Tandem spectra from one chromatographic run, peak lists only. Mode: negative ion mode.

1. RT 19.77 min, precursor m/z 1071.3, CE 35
strong (>30%): 1053.4 1009.3 804.1

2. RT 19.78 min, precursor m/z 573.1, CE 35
strong (>30%): 267.1
medium (5-30%): 536.0 535.0 305.1 304.0 303.0 268.0

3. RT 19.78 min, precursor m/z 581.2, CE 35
strong (>30%): 563.4 560.2 445.4 343.2 313.0
medium (5-30%): 561.2 519.4 472.4 449.1 444.2 419.1 396.5 364.0 324.4 321.9 267.2 237.1 179.1
weak (<5%): 353.4

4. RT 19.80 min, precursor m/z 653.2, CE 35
strong (>30%): 634.1 597.7 555.2 554.3 535.1 505.3 408.1 385.2 384.3 323.2 267.0 211.1
medium (5-30%): 635.2 623.5 598.3 593.4 560.3 536.0 522.4 519.6 517.9 517.2 511.5 506.3 481.1 468.1 404.8 403.2 328.2 324.3 306.1 265.0
weak (<5%): 556.5 427.1 273.2 214.8

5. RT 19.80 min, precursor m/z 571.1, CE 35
strong (>30%): 267.1
medium (5-30%): 536.0 534.9 441.1 305.1 304.1 303.0 268.1
weak (<5%): 282.2

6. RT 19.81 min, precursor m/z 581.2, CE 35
strong (>30%): 563.4 560.3 535.2 346.2 343.3
medium (5-30%): 561.1 552.7 545.0 542.2 512.8 505.6 483.0 466.2 463.1 449.1 448.2 447.3 431.1 407.3 372.2 313.3 312.0 304.2 267.2 237.3 229.1 221.0
weak (<5%): 450.4

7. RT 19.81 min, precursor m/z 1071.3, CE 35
strong (>30%): 841.9

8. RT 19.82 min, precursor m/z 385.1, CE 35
strong (>30%): 116.9
medium (5-30%): 367.1 327.0 312.9 307.5 288.2 270.0 267.3 225.4 176.1
weak (<5%): 351.3 341.5

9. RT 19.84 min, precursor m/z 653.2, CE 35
strong (>30%): 555.4 554.2 535.0 517.2 385.1 384.2 323.3 267.1
medium (5-30%): 635.3 634.1 610.4 597.9 596.8 586.3 585.2 531.6 521.2 505.4 499.0 468.3 441.6 419.4 409.2 408.0 346.2 325.2 324.1 309.2 306.3 287.1 211.0
weak (<5%): 422.4 389.1 347.4

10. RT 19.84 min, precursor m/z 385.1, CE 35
strong (>30%): 117.0
medium (5-30%): 342.3 327.0 273.0 267.3

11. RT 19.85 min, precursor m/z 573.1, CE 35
strong (>30%): 267.1
medium (5-30%): 536.0 535.2 305.1 304.0 303.0 268.1

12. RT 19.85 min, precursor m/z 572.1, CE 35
strong (>30%): 535.0 303.1 267.1
medium (5-30%): 536.1 304.2 268.1
weak (<5%): 440.1

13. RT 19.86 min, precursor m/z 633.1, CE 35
strong (>30%): 365.1 267.1
medium (5-30%): 557.1 364.4

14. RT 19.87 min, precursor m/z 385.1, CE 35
strong (>30%): 116.9
medium (5-30%): 327.1 267.1

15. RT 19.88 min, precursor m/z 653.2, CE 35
strong (>30%): 555.3 554.1 535.1 505.3 385.2 384.5 323.0
medium (5-30%): 635.2 634.3 586.4 585.2 536.0 519.5 518.1 419.1 409.4 408.1 346.2 324.2 309.1 267.3 211.1
weak (<5%): 517.1 506.4 489.3 370.1 311.1 303.2

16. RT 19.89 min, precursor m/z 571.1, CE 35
strong (>30%): 535.0 303.0 267.1
medium (5-30%): 536.0 304.0 268.1

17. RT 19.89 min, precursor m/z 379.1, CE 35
strong (>30%): 343.1
medium (5-30%): 267.1

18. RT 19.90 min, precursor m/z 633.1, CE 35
strong (>30%): 365.1 267.2
medium (5-30%): 557.1 498.7 343.2 326.9

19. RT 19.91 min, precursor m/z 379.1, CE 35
strong (>30%): 343.2
medium (5-30%): 267.2

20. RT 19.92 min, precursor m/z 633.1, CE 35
strong (>30%): 365.1 267.1
medium (5-30%): 557.2 535.0 498.3 451.2
weak (<5%): 614.4 595.2 270.1 243.1

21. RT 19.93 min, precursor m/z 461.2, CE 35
strong (>30%): 343.3
medium (5-30%): 443.1 442.4 423.4 416.3 345.1 344.2 329.1 325.2 301.2
weak (<5%): 444.3 308.2 268.0 193.1

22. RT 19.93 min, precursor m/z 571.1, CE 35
strong (>30%): 535.0 303.0 267.2
medium (5-30%): 536.0 304.1 268.2

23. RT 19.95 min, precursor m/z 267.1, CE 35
strong (>30%): 134.9

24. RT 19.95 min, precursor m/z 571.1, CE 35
strong (>30%): 535.1 303.0 267.1

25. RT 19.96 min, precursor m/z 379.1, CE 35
strong (>30%): 343.2

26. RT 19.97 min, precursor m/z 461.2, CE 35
strong (>30%): 343.1
medium (5-30%): 443.2 442.3 430.2 424.9 424.2 417.1 362.3 345.2 332.1 329.2 307.9 267.0

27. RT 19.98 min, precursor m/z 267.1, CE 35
strong (>30%): 134.9

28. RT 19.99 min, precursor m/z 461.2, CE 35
strong (>30%): 343.1
medium (5-30%): 443.1 442.3 380.8 325.2 279.2
weak (<5%): 417.1 329.1

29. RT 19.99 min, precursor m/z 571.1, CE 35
strong (>30%): 535.0 303.1 267.1
weak (<5%): 436.2 226.0

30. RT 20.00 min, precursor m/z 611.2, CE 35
strong (>30%): 343.1 267.1

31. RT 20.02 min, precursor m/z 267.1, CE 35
strong (>30%): 134.9

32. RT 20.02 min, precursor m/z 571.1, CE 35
strong (>30%): 535.0 303.1 267.1
medium (5-30%): 526.6 453.0 226.1
weak (<5%): 439.1 426.1

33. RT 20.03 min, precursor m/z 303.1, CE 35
strong (>30%): 267.1

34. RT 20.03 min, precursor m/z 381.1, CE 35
strong (>30%): 343.2
medium (5-30%): 345.1 344.2

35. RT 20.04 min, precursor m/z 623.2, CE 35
strong (>30%): 505.3

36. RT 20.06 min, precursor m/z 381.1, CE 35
strong (>30%): 343.2
medium (5-30%): 345.3 344.2

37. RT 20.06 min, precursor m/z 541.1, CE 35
strong (>30%): 505.2

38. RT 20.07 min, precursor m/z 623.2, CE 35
strong (>30%): 505.2

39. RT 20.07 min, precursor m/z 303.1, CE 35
strong (>30%): 267.1

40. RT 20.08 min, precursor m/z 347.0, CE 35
strong (>30%): 211.1

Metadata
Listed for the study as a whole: food metagenome, blank sample
Instrument: LTQ-FT (Thermo Fisher Scientific)
Sample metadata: organism: food metagenome; food: Pork hum
Study: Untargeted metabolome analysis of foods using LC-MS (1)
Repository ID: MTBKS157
